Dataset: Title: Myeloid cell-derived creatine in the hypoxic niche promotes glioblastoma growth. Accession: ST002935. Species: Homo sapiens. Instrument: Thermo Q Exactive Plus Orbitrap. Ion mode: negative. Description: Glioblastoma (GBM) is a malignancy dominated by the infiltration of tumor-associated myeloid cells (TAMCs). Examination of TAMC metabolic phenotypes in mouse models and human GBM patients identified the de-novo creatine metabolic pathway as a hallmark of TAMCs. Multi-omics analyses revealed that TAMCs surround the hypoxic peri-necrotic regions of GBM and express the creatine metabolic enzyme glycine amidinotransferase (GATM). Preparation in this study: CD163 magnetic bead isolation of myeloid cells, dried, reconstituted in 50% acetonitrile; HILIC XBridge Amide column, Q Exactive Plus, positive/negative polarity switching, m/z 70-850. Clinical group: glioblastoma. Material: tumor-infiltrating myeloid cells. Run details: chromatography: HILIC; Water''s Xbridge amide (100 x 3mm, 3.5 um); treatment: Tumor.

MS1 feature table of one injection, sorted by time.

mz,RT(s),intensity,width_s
140.9983,627,1.0e6,43
880.0545,627,6.3e5,44
255.2332,627,4.7e5,93
186.0384,627,4.6e5,10
70.3392,627,3.6e5,43
141.0260,629,1.2e6,55
223.0290,629,1.2e6,52
305.0410,629,9.3e5,50
141.0758,629,8.9e5,16
171.0276,629,8.2e5,55
756.5488,629,5.5e5,12
128.0046,629,4.9e5,59
283.2643,629,4.7e5,59
619.0229,629,4.6e5,46
222.9308,629,4.3e5,36
574.9950,631,3.4e6,48
141.0244,631,2.0e6,59
198.9756,631,9.1e5,50
780.0075,631,8.9e5,18
141.0769,631,7.9e5,52
668.9794,631,5.6e5,29
82.0035,631,5.5e5,34
769.0297,631,4.2e5,12
224.0234,633,1.3e7,54
60.0171,633,3.9e6,77
727.0230,633,1.9e6,34
471.0344,633,1.6e6,50
608.9914,633,5.0e5,16
212.0905,633,3.0e5,20
304.8808,633,2.9e5,34
141.0116,635,5.4e6,27
389.0312,635,2.5e6,46
291.0075,635,2.2e6,55
533.9916,635,1.0e6,36
346.0195,635,6.8e5,34
79.4510,635,3.4e5,39
141.0170,636,7.5e8,61
142.0203,636,3.1e7,61
306.0266,636,1.3e7,52
797.0469,636,4.5e6,46
656.9990,636,3.5e6,48
879.0513,636,2.2e6,39
410.9879,636,1.7e6,38
768.0265,636,1.6e6,41
223.0109,636,8.5e5,25
591.0261,636,6.6e5,44
223.1099,636,4.6e5,34
87.0090,636,3.4e5,9
305.1684,636,3.3e5,20
739.0033,638,3.0e6,43
141.0620,638,2.2e6,34
492.9907,638,1.9e6,41
604.0156,638,1.3e6,30
455.0141,638,1.2e6,46
635.0433,638,8.9e5,41
61.2274,638,6.0e5,37
687.0247,638,4.4e5,11
140.9943,638,4.1e5,33
79.4520,638,3.9e5,43
73.0296,638,3.8e5,16
141.1938,640,2.1e6,23
141.0283,640,8.4e5,54
537.0164,640,7.1e5,35
534.4940,640,3.3e5,27
222.6671,640,3.3e5,16
141.0328,640,3.0e5,14
306.0768,642,1.5e6,12
328.0586,642,1.1e6,11
553.0115,642,1.0e6,37
410.0621,642,8.0e5,14
140.8422,642,6.9e5,20
223.3715,642,5.1e5,43
141.0123,644,4.3e6,25
146.0458,644,1.9e6,9
798.0503,644,1.3e6,44
140.9584,644,8.0e5,27
674.0414,644,7.5e5,44
250.0310,644,7.4e5,9
141.0372,644,6.5e5,37
282.9758,644,4.2e5,18
471.0091,644,3.6e5,31
509.0219,646,2.1e6,36
686.0219,646,1.7e6,41
698.5041,646,7.7e5,14
374.9795,646,7.5e5,9
616.5000,646,6.6e5,34
228.0492,646,6.0e5,7
456.9826,646,5.8e5,9
141.0227,647,5.5e6,61
645.0186,647,1.6e6,41
223.0315,647,1.4e6,54
352.9971,647,1.2e6,9
756.0463,647,1.0e6,34
444.9854,647,6.8e5,55
223.0201,649,1.9e8,54
551.0319,649,3.1e7,46
427.0192,649,3.2e6,44
181.0096,649,2.3e6,54
821.0076,649,2.0e6,48
698.0025,649,1.9e6,39
